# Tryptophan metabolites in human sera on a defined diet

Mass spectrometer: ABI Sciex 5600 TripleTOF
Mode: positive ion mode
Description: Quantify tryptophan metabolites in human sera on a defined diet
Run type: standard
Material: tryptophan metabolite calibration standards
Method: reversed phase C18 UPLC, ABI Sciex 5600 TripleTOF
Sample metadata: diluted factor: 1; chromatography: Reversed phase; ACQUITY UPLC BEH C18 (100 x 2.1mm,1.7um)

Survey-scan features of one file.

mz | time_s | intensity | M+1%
118.076 | 405 | 2.4e3 | -
273.200 | 421 | 8.4e2 | -
84.003 | 421 | 2.5e2 | -
140.107 | 421 | 2.4e2 | -
229.168 | 421 | 2.4e2 | -
115.974 | 423 | 8.8e2 | -
335.168 | 423 | 5.9e2 | -
122.108 | 423 | 4.7e2 | -
117.970 | 423 | 4.5e2 | -
262.888 | 423 | 4.2e2 | -
353.363 | 423 | 4.1e2 | -
187.081 | 423 | 3.6e2 | -
234.009 | 423 | 3.5e2 | -
218.049 | 423 | 3.5e2 | -
69.998 | 423 | 3.4e2 | -
251.215 | 423 | 3.3e2 | -
90.515 | 423 | 3.2e2 | -
241.281 | 423 | 3.2e2 | -
145.968 | 423 | 3.0e2 | -
138.993 | 423 | 3.0e2 | -
220.206 | 423 | 3.0e2 | -
171.099 | 423 | 2.7e2 | -
155.097 | 423 | 2.7e2 | -
235.198 | 423 | 2.6e2 | -
126.982 | 423 | 2.6e2 | -
101.973 | 423 | 2.5e2 | -
157.100 | 423 | 2.5e2 | -
129.081 | 423 | 2.4e2 | -
229.242 | 423 | 2.4e2 | -
98.970 | 426 | 1.1e3 | -
97.971 | 426 | 8.2e2 | -
220.138 | 426 | 2.6e2 | -
199.117 | 428 | 4.4e2 | -
301.181 | 428 | 2.5e2 | -
413.319 | 428 | 2.4e2 | -
180.115 | 435 | 1.5e3 | 19
179.108 | 435 | 6.7e2 | -
130.077 | 437 | 5.2e3 | -
146.075 | 437 | 9.8e2 | -
185.135 | 437 | 9.5e2 | 7
148.090 | 442 | 7.9e3 | -
247.023 | 442 | 1.1e3 | -
145.944 | 449 | 1.1e3 | -
258.918 | 449 | 3.5e2 | 19
146.075 | 451 | 3.8e2 | -
300.181 | 458 | 8.0e2 | 25
257.167 | 458 | 5.0e2 | -
208.968 | 458 | 4.8e2 | -
205.109 | 458 | 3.1e2 | -
335.167 | 467 | 4.2e2 | -
205.083 | 467 | 2.7e2 | -
183.098 | 467 | 2.4e2 | -
108.970 | 472 | 2.7e2 | -
94.072 | 472 | 2.5e2 | -
117.946 | 476 | 1.9e3 | -
205.109 | 476 | 3.2e2 | -
172.997 | 476 | 2.7e2 | -
172.010 | 476 | 2.5e2 | -
233.106 | 483 | 4.2e2 | -
159.980 | 485 | 3.8e2 | -
187.083 | 497 | 1.1e3 | -
128.964 | 499 | 8.7e2 | -
213.134 | 499 | 3.1e2 | -
171.165 | 499 | 2.6e2 | -
217.982 | 511 | 4.0e2 | -
352.357 | 513 | 7.1e2 | -
331.251 | 513 | 6.2e2 | 17
391.334 | 513 | 5.0e2 | -
118.097 | 513 | 4.2e2 | -
193.143 | 513 | 3.2e2 | -
195.141 | 513 | 2.4e2 | -
141.002 | 515 | 3.7e2 | -
84.003 | 515 | 3.1e2 | -
190.108 | 520 | 1.4e4 | -
130.078 | 520 | 1.1e4 | -
172.094 | 520 | 3.1e3 | 21
97.974 | 520 | 8.2e2 | -
69.999 | 520 | 4.6e2 | -
195.934 | 522 | 8.7e2 | -
186.977 | 522 | 6.3e2 | 22
143.973 | 522 | 6.2e2 | -
175.995 | 522 | 5.4e2 | -
246.272 | 522 | 5.1e2 | -
114.102 | 522 | 3.3e2 | -
241.281 | 522 | 3.2e2 | -
97.963 | 522 | 2.7e2 | -
97.970 | 529 | 7.6e2 | -
130.979 | 531 | 2.8e3 | -
99.977 | 531 | 5.4e2 | -
208.968 | 531 | 4.6e2 | -
190.954 | 531 | 4.3e2 | -
161.029 | 531 | 2.6e2 | -
138.000 | 531 | 2.5e2 | -
243.914 | 541 | 3.1e2 | -
335.167 | 543 | 6.2e2 | 23
114.982 | 543 | 4.4e2 | -
94.973 | 543 | 3.7e2 | -
305.195 | 543 | 2.7e2 | -
279.128 | 543 | 2.4e2 | -
219.200 | 545 | 4.1e2 | -
222.171 | 545 | 3.9e2 | -
221.142 | 545 | 3.3e2 | -
172.996 | 545 | 3.1e2 | -
273.201 | 545 | 3.1e2 | -
234.121 | 545 | 3.0e2 | -
138.995 | 545 | 2.8e2 | -
167.935 | 545 | 2.7e2 | -
171.118 | 545 | 2.7e2 | -
258.916 | 545 | 2.6e2 | -
162.014 | 545 | 2.5e2 | -
119.097 | 554 | 5.8e2 | -
125.107 | 564 | 2.4e2 | -
53.017 | 566 | 4.5e2 | -
96.969 | 570 | 4.2e3 | -
69.050 | 570 | 3.1e2 | -
142.981 | 573 | 7.2e2 | -
90.515 | 573 | 5.8e2 | -
136.075 | 573 | 5.7e2 | -
117.970 | 573 | 4.6e2 | -
84.966 | 573 | 4.5e2 | -
145.970 | 573 | 4.5e2 | -
156.982 | 573 | 4.1e2 | -
133.944 | 573 | 3.2e2 | -
195.125 | 573 | 2.6e2 | -
335.168 | 577 | 8.0e2 | 32
313.183 | 577 | 3.9e2 | -
413.321 | 577 | 3.5e2 | -
305.195 | 577 | 3.1e2 | -
220.138 | 577 | 2.7e2 | -
252.132 | 577 | 2.6e2 | -
392.341 | 577 | 2.4e2 | -
349.230 | 577 | 2.4e2 | -
170.078 | 584 | 1.5e3 | -
187.081 | 584 | 3.8e2 | -
162.015 | 587 | 2.9e2 | -
215.995 | 587 | 2.5e2 | -
270.310 | 587 | 2.5e2 | -
213.134 | 591 | 5.4e2 | -
97.962 | 591 | 4.5e2 | -
279.192 | 591 | 2.9e2 | -
235.194 | 591 | 2.5e2 | -
217.886 | 591 | 2.4e2 | -
220.206 | 600 | 2.9e2 | -
391.333 | 605 | 4.7e2 | 25
393.346 | 605 | 3.5e2 | -
172.996 | 605 | 3.5e2 | -
236.197 | 605 | 2.5e2 | -
221.178 | 605 | 2.5e2 | -
215.151 | 605 | 2.4e2 | -
115.974 | 614 | 1.0e3 | -
100.965 | 614 | 6.3e2 | -
241.280 | 614 | 4.6e2 | -
97.974 | 614 | 3.9e2 | -
220.137 | 614 | 3.3e2 | -
151.127 | 614 | 3.1e2 | -
413.320 | 614 | 2.8e2 | -
341.138 | 614 | 2.8e2 | -
139.125 | 614 | 2.5e2 | -
128.982 | 614 | 2.5e2 | -
99.958 | 614 | 2.4e2 | -
188.075 | 614 | 2.4e2 | -
151.090 | 619 | 3.8e2 | -
205.107 | 619 | 2.9e2 | -
97.962 | 619 | 2.8e2 | -
162.014 | 619 | 2.8e2 | -
277.074 | 626 | 1.0e4 | -
213.171 | 628 | 8.7e2 | -
236.190 | 628 | 4.3e2 | -
226.206 | 630 | 3.3e3 | -
97.963 | 637 | 3.4e2 | -
179.126 | 637 | 3.0e2 | -
274.307 | 644 | 1.0e3 | -
171.118 | 651 | 3.2e2 | -
195.142 | 651 | 2.4e2 | -
392.336 | 651 | 2.4e2 | -
157.983 | 653 | 3.8e2 | -
234.011 | 656 | 3.4e2 | -
249.177 | 656 | 3.2e2 | -
262.888 | 656 | 2.8e2 | -
125.976 | 656 | 2.7e2 | -
185.135 | 656 | 2.4e2 | -
97.970 | 658 | 7.4e2 | -
205.110 | 660 | 4.0e2 | -
373.266 | 660 | 3.9e2 | -
141.004 | 660 | 3.4e2 | -
192.159 | 672 | 2.7e2 | -
186.078 | 674 | 7.8e2 | -
352.356 | 674 | 6.0e2 | -
117.970 | 674 | 4.6e2 | -
350.300 | 674 | 3.9e2 | -
90.514 | 674 | 3.7e2 | -
250.207 | 674 | 3.1e2 | -
150.143 | 674 | 3.0e2 | -
273.202 | 674 | 2.9e2 | -
171.016 | 674 | 2.9e2 | -
311.182 | 674 | 2.6e2 | -
243.912 | 674 | 2.5e2 | -
219.128 | 674 | 2.5e2 | -
102.963 | 674 | 2.4e2 | -
110.970 | 674 | 2.4e2 | -
242.313 | 676 | 9.4e2 | -
97.962 | 676 | 3.5e2 | -
214.114 | 690 | 2.5e2 | -
158.171 | 699 | 2.5e3 | 13
84.003 | 699 | 3.5e2 | -
250.208 | 704 | 6.9e3 | 18
228.223 | 704 | 4.8e3 | 18
211.194 | 704 | 8.7e2 | 16
193.180 | 704 | 5.5e2 | -
55.012 | 704 | 4.3e2 | -
97.975 | 704 | 3.4e2 | -
175.167 | 704 | 3.3e2 | -
69.050 | 704 | 3.3e2 | -
266.182 | 704 | 3.0e2 | -
124.977 | 711 | 1.3e3 | -
98.970 | 711 | 1.2e3 | -
335.167 | 711 | 1.2e3 | 16
126.974 | 711 | 9.6e2 | -
217.130 | 711 | 8.3e2 | -
391.335 | 711 | 8.2e2 | 34
413.320 | 711 | 6.7e2 | -
97.963 | 711 | 4.9e2 | -
239.117 | 711 | 4.4e2 | -
215.150 | 711 | 4.1e2 | -
315.151 | 711 | 4.0e2 | -
109.111 | 711 | 4.0e2 | -
171.119 | 711 | 3.6e2 | -
213.134 | 711 | 3.5e2 | -
220.138 | 711 | 3.4e2 | -
140.082 | 711 | 3.3e2 | -
279.128 | 711 | 3.2e2 | -
300.182 | 711 | 3.1e2 | -
353.363 | 711 | 2.8e2 | -
241.281 | 711 | 2.7e2 | -
145.969 | 711 | 2.7e2 | -
103.965 | 711 | 2.6e2 | -
363.126 | 711 | 2.5e2 | -
133.943 | 711 | 2.4e2 | -
301.114 | 711 | 2.4e2 | -
145.137 | 713 | 3.6e3 | -
257.102 | 713 | 3.4e3 | -
383.227 | 713 | 1.7e3 | -
285.101 | 713 | 1.2e3 | -
274.120 | 713 | 6.4e2 | -
195.092 | 713 | 6.1e2 | -
242.097 | 713 | 5.6e2 | -
69.999 | 713 | 5.1e2 | -
224.097 | 713 | 3.8e2 | -
271.118 | 713 | 3.1e2 | -
61.044 | 713 | 3.1e2 | -
236.195 | 713 | 2.4e2 | -
261.162 | 713 | 2.4e2 | -
265.136 | 715 | 5.1e2 | -
130.062 | 715 | 3.9e2 | -
114.102 | 715 | 3.6e2 | -
173.098 | 718 | 5.5e2 | -
56.053 | 722 | 6.2e2 | -
255.190 | 722 | 3.9e2 | -
277.175 | 722 | 2.4e2 | -
68.016 | 727 | 1.5e3 | -
225.175 | 727 | 2.7e2 | -
309.170 | 731 | 9.6e2 | -
271.221 | 731 | 5.1e2 | -
245.107 | 736 | 2.5e3 | 20
149.039 | 736 | 1.6e3 | 10
177.074 | 736 | 8.2e2 | -
227.190 | 736 | 4.3e2 | -
350.298 | 743 | 6.5e2 | -
172.188 | 752 | 3.8e2 | -
351.033 | 761 | 1.0e3 | -
349.036 | 761 | 1.0e3 | -
329.047 | 761 | 9.1e2 | -
251.032 | 761 | 5.6e2 | -
98.992 | 761 | 2.8e2 | -
181.143 | 771 | 3.8e2 | -
213.172 | 771 | 3.0e2 | -
195.160 | 771 | 2.6e2 | -
261.163 | 775 | 3.1e2 | -
279.192 | 777 | 3.8e2 | 27
291.192 | 777 | 2.9e2 | -
341.139 | 777 | 2.5e2 | -
239.190 | 782 | 5.5e2 | -
305.196 | 782 | 4.9e2 | -
256.257 | 782 | 4.1e2 | -
295.189 | 782 | 2.6e2 | -
392.339 | 782 | 2.6e2 | -
437.249 | 784 | 6.7e3 | 32
209.212 | 784 | 2.7e2 | -
249.212 | 791 | 3.6e2 | -
326.419 | 794 | 2.5e3 | -
437.252 | 794 | 2.2e3 | -
195.123 | 794 | 1.8e3 | 18
219.200 | 794 | 9.1e2 | -
237.175 | 794 | 4.3e2 | -
253.171 | 794 | 4.2e2 | -
279.226 | 794 | 3.7e2 | -
186.205 | 794 | 3.0e2 | -
235.195 | 794 | 2.9e2 | -
167.088 | 796 | 1.6e3 | 18
250.208 | 796 | 9.7e2 | 28
124.976 | 796 | 8.8e2 | -
335.167 | 796 | 8.4e2 | -
441.356 | 796 | 4.9e2 | -
436.402 | 796 | 4.9e2 | -
100.965 | 796 | 4.0e2 | -
239.117 | 796 | 3.8e2 | -
97.962 | 796 | 3.5e2 | -
393.345 | 796 | 3.2e2 | -
415.326 | 796 | 3.0e2 | -
393.266 | 796 | 2.8e2 | -
261.177 | 796 | 2.5e2 | -
261.159 | 796 | 2.4e2 | -
309.241 | 796 | 2.4e2 | -
385.359 | 796 | 2.4e2 | -
325.203 | 796 | 2.4e2 | -
337.277 | 796 | 2.4e2 | -
337.148 | 800 | 9.3e2 | 33
149.075 | 800 | 3.0e2 | -
259.199 | 800 | 2.7e2 | -
307.226 | 803 | 5.0e2 | -
223.137 | 803 | 4.5e2 | -
69.999 | 803 | 4.3e2 | -
84.003 | 803 | 3.2e2 | -
90.514 | 803 | 2.5e2 | -
275.196 | 805 | 9.5e2 | -
197.138 | 805 | 3.1e2 | -
253.210 | 807 | 7.9e2 | -
56.053 | 812 | 2.2e3 | 4
251.193 | 812 | 1.0e3 | 22
211.136 | 812 | 8.4e2 | -
273.143 | 812 | 6.9e2 | -
52.021 | 812 | 6.7e2 | -
279.193 | 812 | 6.6e2 | -
55.045 | 812 | 4.8e2 | -
91.062 | 812 | 2.4e2 | -
255.225 | 821 | 6.0e2 | -
281.207 | 821 | 5.8e2 | -
207.198 | 821 | 5.5e2 | -
223.194 | 821 | 3.2e2 | -
234.119 | 821 | 3.2e2 | -
299.257 | 823 | 2.7e2 | -
237.212 | 828 | 3.8e2 | -
349.104 | 828 | 3.2e2 | -
319.265 | 830 | 4.4e2 | -
415.327 | 833 | 2.6e2 | -
265.211 | 837 | 2.9e2 | -
163.129 | 837 | 2.7e2 | -
235.197 | 842 | 8.3e2 | -
249.213 | 844 | 2.5e2 | -
235.195 | 846 | 2.9e2 | -
277.214 | 851 | 1.4e3 | -
163.093 | 851 | 3.3e2 | -
261.161 | 851 | 2.8e2 | -
365.183 | 853 | 1.7e3 | 26
269.241 | 856 | 7.2e2 | -
313.273 | 856 | 5.5e2 | 20
401.339 | 858 | 5.5e2 | -
445.372 | 858 | 5.5e2 | -
335.167 | 860 | 1.7e4 | 33
313.183 | 860 | 4.2e3 | -
205.109 | 860 | 3.4e3 | 17
149.038 | 860 | 3.0e3 | -
91.062 | 860 | 1.5e3 | -
358.247 | 860 | 1.3e3 | -
399.302 | 860 | 9.1e2 | -
321.281 | 860 | 4.7e2 | -
353.273 | 860 | 2.7e2 | -
413.319 | 865 | 8.1e3 | 27
219.199 | 865 | 3.6e3 | 19
391.334 | 865 | 3.5e3 | 26
291.266 | 865 | 1.1e3 | -
98.969 | 865 | 9.8e2 | -
305.194 | 865 | 6.7e2 | -
261.171 | 865 | 6.7e2 | -
441.354 | 865 | 5.9e2 | -
114.101 | 865 | 5.5e2 | -
269.280 | 865 | 4.9e2 | -
69.999 | 865 | 4.3e2 | -
349.229 | 865 | 3.3e2 | -
371.361 | 865 | 2.9e2 | -
84.003 | 865 | 2.9e2 | -
383.344 | 865 | 2.8e2 | -
385.357 | 865 | 2.7e2 | -
371.210 | 865 | 2.7e2 | -
293.244 | 865 | 2.5e2 | -
217.130 | 867 | 8.7e2 | 19
186.079 | 867 | 7.5e2 | -
173.097 | 867 | 5.8e2 | -
284.329 | 867 | 3.7e2 | -
239.116 | 867 | 3.2e2 | -
429.299 | 869 | 3.0e2 | -
315.214 | 869 | 2.4e2 | -
279.193 | 872 | 1.1e3 | 26
150.042 | 872 | 2.6e2 | -
301.178 | 874 | 6.3e3 | -
247.199 | 874 | 2.8e2 | -
257.277 | 883 | 2.7e2 | -
219.200 | 890 | 7.8e2 | -
250.207 | 899 | 7.8e2 | -
163.128 | 899 | 7.8e2 | -
